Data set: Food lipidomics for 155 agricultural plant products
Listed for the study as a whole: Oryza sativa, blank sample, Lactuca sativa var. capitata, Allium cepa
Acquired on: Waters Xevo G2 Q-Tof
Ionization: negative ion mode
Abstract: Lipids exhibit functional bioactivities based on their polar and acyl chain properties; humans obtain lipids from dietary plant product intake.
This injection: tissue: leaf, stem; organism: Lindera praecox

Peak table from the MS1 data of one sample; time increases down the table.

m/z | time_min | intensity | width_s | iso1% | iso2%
142.883 | 7.02 | 4.2e2 | 8 | - | -
693.548 | 7.02 | 3.4e2 | 8 | - | -
182.837 | 7.02 | 1.6e2 | 5 | - | -
1102.847 | 7.03 | 3.1e2 | 5 | - | -
109.039 | 7.04 | 7.8e2 | 3 | - | -
691.425 | 7.04 | 1.8e2 | 6 | - | -
1181.937 | 7.05 | 3.6e2 | 6 | - | -
609.530 | 7.05 | 3.2e2 | 5 | - | -
789.699 | 7.05 | 3.8e2 | 4 | - | -
694.442 | 7.05 | 2.8e2 | 2 | - | -
874.759 | 7.05 | 1.8e2 | 6 | - | -
784.585 | 7.05 | 1.6e2 | 4 | - | -
647.497 | 7.06 | 2.0e2 | 4 | - | -
136.050 | 7.06 | 1.9e2 | 4 | - | -
485.278 | 7.06 | 1.4e2 | 4 | - | -
556.484 | 7.07 | 3.6e2 | 4 | - | -
180.836 | 7.09 | 7.3e2 | 6 | - | -
221.845 | 7.09 | 2.2e2 | 5 | - | -
1207.946 | 7.09 | 2.0e2 | 5 | - | -
574.530 | 7.10 | 7.8e2 | 5 | - | -
299.204 | 7.10 | 5.1e2 | 2 | - | -
546.500 | 7.10 | 2.3e2 | 9 | - | -
627.538 | 7.11 | 4.5e2 | 4 | - | -
134.893 | 7.11 | 3.6e2 | 2 | - | -
164.838 | 7.11 | 2.1e2 | 3 | - | -
699.505 | 7.11 | 1.8e2 | 8 | - | -
680.560 | 7.11 | 1.6e2 | 4 | - | -
545.495 | 7.12 | 5.8e2 | 8 | - | -
197.808 | 7.12 | 5.8e2 | 5 | - | -
221.839 | 7.12 | 2.6e2 | 7 | - | -
636.517 | 7.12 | 1.5e2 | 4 | - | -
219.849 | 7.12 | 3.3e2 | 6 | - | -
142.887 | 7.12 | 2.1e2 | 3 | - | -
1208.935 | 7.12 | 1.4e2 | 4 | - | -
672.463 | 7.13 | 3.7e2 | 2 | - | -
673.471 | 7.14 | 4.1e2 | 5 | - | -
555.475 | 7.14 | 8.2e2 | 3 | - | -
669.453 | 7.14 | 6.1e2 | 2 | - | -
737.646 | 7.14 | 4.9e2 | 2 | - | -
195.811 | 7.14 | 4.3e2 | 4 | - | -
627.531 | 7.14 | 3.3e2 | 2 | - | -
872.753 | 7.14 | 1.9e2 | 3 | - | -
123.056 | 7.14 | 1.6e2 | 3 | - | -
695.470 | 7.14 | 7.5e2 | 9 | - | -
696.461 | 7.14 | 4.7e2 | 3 | - | -
121.041 | 7.14 | 2.9e2 | 3 | - | -
555.484 | 7.15 | 5.9e2 | 5 | - | -
947.774 | 7.15 | 1.4e2 | 3 | - | -
199.804 | 7.16 | 2.7e2 | 4 | - | -
1447.922 | 7.16 | 2.3e2 | 3 | - | -
1449.957 | 7.16 | 1.8e2 | 2 | - | -
693.440 | 7.17 | 5.0e2 | 6 | 39 | -
669.442 | 7.17 | 4.8e2 | 3 | - | -
545.486 | 7.17 | 3.8e2 | 6 | - | -
1445.926 | 7.17 | 2.5e2 | 6 | - | -
597.665 | 7.17 | 2.4e2 | 4 | - | -
963.768 | 7.18 | 3.4e2 | 5 | - | -
697.473 | 7.18 | 2.9e2 | 3 | - | -
556.479 | 7.18 | 2.2e2 | 3 | - | -
1063.802 | 7.18 | 2.1e2 | 4 | - | -
159.973 | 7.18 | 1.8e2 | 5 | - | -
1424.968 | 7.19 | 4.7e2 | 3 | - | -
1423.946 | 7.19 | 2.6e2 | 6 | - | -
670.460 | 7.20 | 4.0e2 | 5 | - | -
687.634 | 7.20 | 2.3e2 | 5 | - | -
187.941 | 7.20 | 2.1e2 | 4 | - | -
660.535 | 7.20 | 1.5e2 | 5 | - | -
320.717 | 7.22 | 2.3e2 | 4 | - | -
134.898 | 7.22 | 1.4e2 | 4 | - | -
136.050 | 7.22 | 1.4e2 | 4 | - | -
695.463 | 7.23 | 4.2e2 | 5 | - | -
600.530 | 7.23 | 3.0e2 | 3 | - | -
609.515 | 7.23 | 2.3e2 | 6 | - | -
771.420 | 7.23 | 2.1e2 | 3 | - | -
756.443 | 7.24 | 2.6e2 | 7 | - | -
1451.976 | 7.25 | 2.4e2 | 3 | - | -
324.712 | 7.26 | 1.6e2 | 2 | - | -
1450.951 | 7.26 | 3.2e2 | 4 | - | -
1450.972 | 7.26 | 4.5e2 | 4 | - | -
935.772 | 7.27 | 3.5e2 | 6 | - | -
1448.946 | 7.27 | 2.3e2 | 4 | - | -
1447.970 | 7.27 | 2.0e2 | 3 | - | -
832.659 | 7.27 | 8.2e2 | 3 | - | -
818.593 | 7.27 | 2.4e2 | 1 | - | -
142.882 | 7.27 | 2.3e2 | 2 | - | -
833.684 | 7.28 | 2.7e2 | 2 | - | -
299.200 | 7.28 | 4.8e2 | 6 | - | -
1210.976 | 7.28 | 1.8e2 | 2 | - | -
527.445 | 7.28 | 1.7e2 | 3 | - | -
109.041 | 7.29 | 6.7e2 | 3 | - | -
951.505 | 7.29 | 3.5e2 | 2 | - | -
953.526 | 7.29 | 2.3e2 | 2 | - | -
221.843 | 7.29 | 2.1e2 | 3 | - | -
1207.953 | 7.29 | 1.4e2 | 2 | - | -
187.938 | 7.29 | 1.8e2 | 2 | - | -
831.665 | 7.29 | 8.0e2 | 4 | - | -
195.809 | 7.29 | 6.1e2 | 2 | - | -
101.933 | 7.30 | 4.6e2 | 2 | - | -
696.463 | 7.30 | 3.8e2 | 2 | - | -
859.683 | 7.30 | 2.2e2 | 2 | - | -
